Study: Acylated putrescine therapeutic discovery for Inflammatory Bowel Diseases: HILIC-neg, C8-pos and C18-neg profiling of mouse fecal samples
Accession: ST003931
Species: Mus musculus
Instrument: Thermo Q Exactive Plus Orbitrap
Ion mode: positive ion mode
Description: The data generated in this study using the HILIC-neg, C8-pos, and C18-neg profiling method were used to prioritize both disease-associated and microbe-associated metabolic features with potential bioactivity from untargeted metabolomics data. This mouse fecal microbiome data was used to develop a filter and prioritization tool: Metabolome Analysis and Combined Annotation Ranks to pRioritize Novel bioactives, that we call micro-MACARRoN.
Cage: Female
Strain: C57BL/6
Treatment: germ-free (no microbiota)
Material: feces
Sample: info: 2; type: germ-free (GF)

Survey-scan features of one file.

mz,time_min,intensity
493.282,0.69,3.1e7
438.240,0.69,1.6e7
407.229,0.69,2.0e6
278.233,0.69,1.7e6
270.193,0.69,1.5e6
322.213,0.69,1.5e6
441.203,0.70,2.6e7
613.284,0.70,5.1e6
468.250,0.70,2.3e6
246.207,0.70,1.5e6
411.192,0.70,5.2e6
533.327,0.70,3.5e6
639.325,0.70,3.3e6
541.267,0.71,2.5e6
480.279,0.71,1.8e6
243.134,0.71,1.7e6
340.187,0.71,1.6e6
533.298,0.71,1.4e6
621.314,0.72,1.5e6
549.292,0.72,1.5e6
463.185,0.75,8.1e6
689.212,0.76,1.4e6
527.159,0.76,1.2e7
439.143,0.76,7.4e6
365.106,0.76,4.0e6
433.174,0.76,2.3e6
277.090,0.77,2.1e6
245.100,0.77,1.5e6
493.281,2.26,2.9e6
438.239,2.56,9.2e6
460.221,2.56,7.5e6
403.163,3.00,1.5e6
433.174,3.02,1.2e7
412.195,3.02,2.0e6
411.192,3.03,7.5e6
873.369,3.03,2.2e6
463.184,3.05,3.8e7
441.203,3.05,3.0e7
903.380,3.05,4.2e6
499.256,3.05,2.0e6
541.267,3.13,3.9e6
505.280,3.13,1.4e6
568.243,3.20,4.1e6
636.269,3.20,1.4e6
611.268,3.27,1.5e6
563.322,3.33,2.2e6
541.267,3.41,4.2e6
563.249,3.43,2.1e6
613.283,3.44,1.4e7
398.275,3.44,5.2e6
381.249,3.44,1.4e6
489.308,3.46,4.5e6
511.256,3.47,2.1e6
252.157,3.47,1.5e6
511.290,3.48,2.5e6
585.293,3.48,2.3e6
533.326,3.49,1.7e7
480.278,3.49,6.2e6
516.300,3.49,4.2e6
498.289,3.49,3.7e6
412.237,3.49,1.9e6
538.282,3.49,1.9e6
226.180,3.50,1.1e7
266.173,3.50,5.3e6
244.191,3.50,3.2e6
486.328,3.52,1.9e6
400.270,3.52,3.5e6
402.285,3.58,2.9e6
545.334,3.59,2.2e6
456.317,3.60,1.4e7
226.180,3.62,1.9e7
266.173,3.62,7.8e6
244.191,3.62,5.0e6
500.344,3.63,2.1e6
460.245,3.63,1.8e6
695.379,3.64,3.7e6
228.196,3.65,2.5e7
282.204,3.65,1.5e7
544.370,3.65,1.9e6
250.178,3.65,2.9e6
276.196,3.66,5.4e6
316.189,3.66,2.3e6
466.317,3.67,2.4e6
327.008,3.69,7.5e6
331.002,3.69,2.3e6
377.280,3.72,1.8e6
382.259,3.72,1.8e6
514.359,3.73,2.0e7
417.273,3.73,1.7e6
258.206,3.73,5.0e6
395.291,3.73,3.1e6
280.188,3.73,1.7e6
361.285,3.74,8.8e6
401.278,3.74,4.6e6
428.301,3.74,3.7e6
379.296,3.74,2.0e7
558.385,3.74,2.4e6
488.276,3.75,5.3e6
602.412,3.75,1.7e6
597.329,3.75,1.6e6
394.226,3.75,3.9e6
516.299,3.77,3.7e6
533.326,3.77,1.9e7
383.327,3.77,5.1e6
498.289,3.77,3.3e6
480.278,3.77,2.1e6
538.281,3.77,1.7e6
462.268,3.77,1.4e6
228.196,3.80,1.7e7
242.211,3.80,3.2e6
258.206,3.81,5.5e6
401.278,3.81,4.2e6
280.188,3.81,1.9e6
274.274,3.82,7.1e6
572.401,3.83,1.9e7
430.317,3.83,3.7e6
363.301,3.83,1.7e6
616.427,3.84,1.7e6
567.318,3.84,3.6e6
230.248,3.85,3.4e6
381.311,3.85,3.7e6
221.117,3.85,2.7e6
277.180,3.86,1.8e6
494.348,3.86,2.2e6
288.290,3.87,4.0e7
296.220,3.87,9.1e6
242.212,3.87,3.2e6
385.343,3.87,2.0e6
229.199,3.88,2.4e6
239.162,3.88,1.5e6
410.290,3.89,4.0e6
579.318,3.90,3.2e6
300.290,3.90,1.9e6
244.264,3.91,2.8e6
403.294,3.91,1.4e6
294.207,3.92,1.9e6
630.443,3.92,1.3e7
368.280,3.92,5.8e6
356.280,3.92,2.2e6
517.331,3.92,1.9e6
344.280,3.92,1.7e6
456.332,3.93,9.1e6
430.889,3.93,2.7e6
452.871,3.93,1.4e6
304.285,3.93,7.5e6
428.892,3.93,1.5e6
365.278,3.94,1.5e6
343.296,3.95,3.3e6
304.299,3.95,2.3e6
442.353,3.97,3.8e6
249.183,3.98,2.1e6
688.485,4.01,8.2e6
299.162,4.02,3.7e6
277.180,4.02,2.7e6
302.305,4.03,1.9e7
370.295,4.05,3.0e6
351.253,4.05,2.4e6
391.246,4.05,1.9e6
279.159,4.06,1.2e7
284.222,4.06,1.9e6
301.141,4.06,3.4e6
280.163,4.07,2.3e6
258.279,4.07,5.3e6
453.369,4.08,1.5e6
249.185,4.09,1.6e6
259.191,4.09,1.5e6
746.527,4.10,4.1e6
316.321,4.11,1.4e7
353.269,4.11,1.8e6
393.261,4.11,3.3e6
396.311,4.13,2.6e6
328.321,4.13,4.6e6
267.172,4.16,2.1e6
272.295,4.16,1.4e6
372.311,4.18,2.3e6
332.331,4.19,2.1e6
285.206,4.19,1.5e6
399.251,4.21,4.3e6
332.316,4.21,2.9e6
411.301,4.21,2.3e6
318.300,4.23,8.3e6
295.227,4.23,5.2e6
297.204,4.23,4.2e6
340.282,4.23,3.3e6
277.216,4.23,3.0e6
354.337,4.25,2.3e6
310.238,4.25,1.5e6
282.279,4.27,1.6e6
300.290,4.27,2.9e6
322.272,4.27,2.2e6
330.210,4.28,2.6e6
355.284,4.31,1.6e6
395.277,4.32,4.2e6
279.232,4.33,7.1e6
319.225,4.33,1.5e6
398.327,4.33,1.4e6
330.337,4.34,6.4e7
304.248,4.34,1.6e6
506.362,4.34,1.5e6
484.348,4.34,1.4e6
440.322,4.34,2.1e6
302.305,4.39,2.5e6
324.288,4.39,1.9e6
286.310,4.41,8.2e6
424.342,4.45,3.2e6
297.242,4.46,1.5e6
469.343,4.48,1.6e6
281.248,4.48,4.1e6
321.240,4.48,1.6e6
299.258,4.48,1.6e6
513.369,4.48,1.4e6
356.352,4.49,1.3e7
372.347,4.49,1.6e6
236.072,4.51,1.2e7
634.453,4.51,2.3e6
590.427,4.52,5.3e6
326.269,4.52,2.3e6
502.374,4.52,1.6e7
546.401,4.52,1.1e7
371.299,4.52,2.4e6
228.232,4.52,1.4e6
397.295,4.53,2.3e6
344.226,4.54,2.0e6
458.348,4.54,1.9e7
414.322,4.54,1.6e7
370.295,4.54,1.0e7
503.378,4.54,4.9e6
394.329,4.55,1.5e6
312.326,4.57,1.9e6
400.342,4.58,2.5e6
344.316,4.61,2.1e6
251.047,4.63,1.4e6
375.251,4.68,2.8e7
353.269,4.68,1.8e7
335.258,4.68,1.7e6
261.221,4.68,1.9e6
303.253,4.69,3.3e7
285.242,4.69,2.6e7
627.481,4.69,7.5e6
320.280,4.69,4.7e6
341.209,4.69,1.9e6
334.295,4.69,1.5e6
384.311,4.69,1.5e6
325.235,4.69,5.7e7
538.318,4.69,2.6e6
520.340,4.71,3.7e7
542.322,4.71,2.8e6
468.390,4.71,2.8e6
380.337,4.71,1.6e6
512.416,4.71,1.5e6
424.363,4.72,3.1e6
478.293,4.72,1.6e6
543.343,4.76,5.5e6
502.317,4.76,4.8e7
485.290,4.76,2.6e7
516.332,4.76,6.0e6
507.272,4.76,4.8e6
337.201,4.76,1.4e6
528.313,4.77,1.7e6
351.251,4.78,1.6e6
358.368,4.80,1.0e7
374.303,4.86,2.2e6
352.321,4.87,4.2e6
496.340,4.87,8.3e7
518.322,4.88,9.9e6
324.290,4.88,5.1e6
346.272,4.88,2.4e6
454.293,4.88,2.2e6
339.251,4.95,1.9e6
420.332,4.96,4.5e6
317.269,4.96,3.0e6
299.258,4.96,1.9e6
775.600,4.96,1.6e6
377.266,4.96,1.7e8
386.326,4.96,1.0e7
739.529,4.96,7.3e6
398.307,4.96,5.5e6
393.240,4.96,4.1e6
738.532,4.96,1.8e6
397.311,4.96,1.5e6
372.311,4.97,6.6e7
731.543,4.97,1.9e6
421.273,4.97,1.5e6
355.284,4.97,1.9e8
263.237,4.97,7.4e7
337.274,4.97,6.8e7
245.226,4.97,2.2e7
733.577,4.97,2.2e6
439.236,4.97,1.4e6
734.574,4.98,9.6e6
336.326,4.98,3.5e6
740.532,4.98,3.4e6
387.330,4.98,2.7e6
281.247,4.98,2.1e6
412.323,4.98,3.2e6
622.445,4.99,1.6e6
438.379,5.00,1.9e6
482.405,5.00,1.6e6
394.353,5.01,1.4e6
522.356,5.05,2.7e7
544.338,5.05,2.2e6
296.258,5.07,4.3e6
256.264,5.08,4.2e7
469.346,5.08,1.4e6
278.245,5.09,5.4e6
236.072,5.11,8.5e6
510.356,5.16,4.9e7
532.338,5.16,4.4e6
566.349,5.17,3.5e6
480.345,5.19,1.0e7
362.326,5.20,8.5e6
388.323,5.20,4.5e6
727.600,5.20,2.3e6
375.311,5.20,2.1e6
686.574,5.21,4.2e7
685.578,5.21,8.8e6
713.511,5.21,5.4e6
357.280,5.21,1.4e6
438.298,5.22,5.7e6
373.311,5.22,2.3e6
370.244,5.22,1.5e6
712.514,5.23,1.5e6
353.266,5.24,3.0e8
257.247,5.24,3.2e7
240.240,5.24,1.2e7
332.267,5.24,2.8e6
348.311,5.24,5.1e8
684.547,5.24,4.8e7
691.529,5.24,2.5e7
334.292,5.24,5.6e6
651.537,5.24,1.4e6
221.226,5.25,1.1e7
369.240,5.25,6.0e6
680.535,5.25,4.1e6
526.314,5.25,3.0e6
331.284,5.25,2.0e9
313.274,5.25,1.1e9
239.237,5.25,7.3e7
271.263,5.25,9.1e6
515.397,5.25,8.9e6
746.518,5.25,2.2e6
762.504,5.25,1.4e6
241.244,5.26,1.4e6
745.514,5.26,5.2e6
316.283,5.26,2.6e6
353.243,5.26,2.3e6
683.543,5.27,1.1e8
355.272,5.27,7.7e6
690.533,5.27,6.7e6
693.536,5.27,3.3e6
654.332,5.27,2.6e6
429.373,5.27,2.2e6
353.284,5.27,1.6e6
759.529,5.27,1.6e6
640.442,5.27,2.0e6
415.237,5.29,2.5e6
374.307,5.29,8.2e6
282.279,5.29,2.7e6
421.254,5.29,1.7e6
712.590,5.33,6.1e6
711.594,5.33,1.6e6
340.293,5.33,6.5e6
718.549,5.33,2.0e6
247.242,5.34,2.1e6
357.300,5.34,8.6e7
265.253,5.34,1.4e7
709.560,5.34,1.0e7
566.349,5.34,1.5e6
379.282,5.35,4.2e7
339.289,5.35,3.1e7
374.326,5.35,1.3e7
506.361,5.35,1.5e6
283.263,5.35,1.4e6
400.323,5.35,1.7e6
346.274,5.36,8.3e6
388.342,5.36,2.2e6
464.314,5.37,2.7e6
717.545,5.37,4.5e6
322.274,5.39,8.3e6
379.264,5.39,2.4e6
298.274,5.39,7.7e6
599.435,5.39,4.0e6
327.230,5.39,3.1e6
325.212,5.41,5.7e6
303.230,5.41,3.6e6
319.195,5.41,2.6e6
621.417,5.41,2.2e6
605.453,5.41,2.0e6
600.439,5.41,1.6e6
428.316,5.41,1.8e6
256.264,5.41,3.1e6
363.253,5.43,9.4e6
524.372,5.44,7.1e7
546.354,5.44,1.0e7
482.325,5.45,1.2e7
408.309,5.53,5.3e6
417.369,5.53,1.4e6
345.300,5.55,7.9e6
362.327,5.55,3.3e6
739.501,5.55,1.5e6
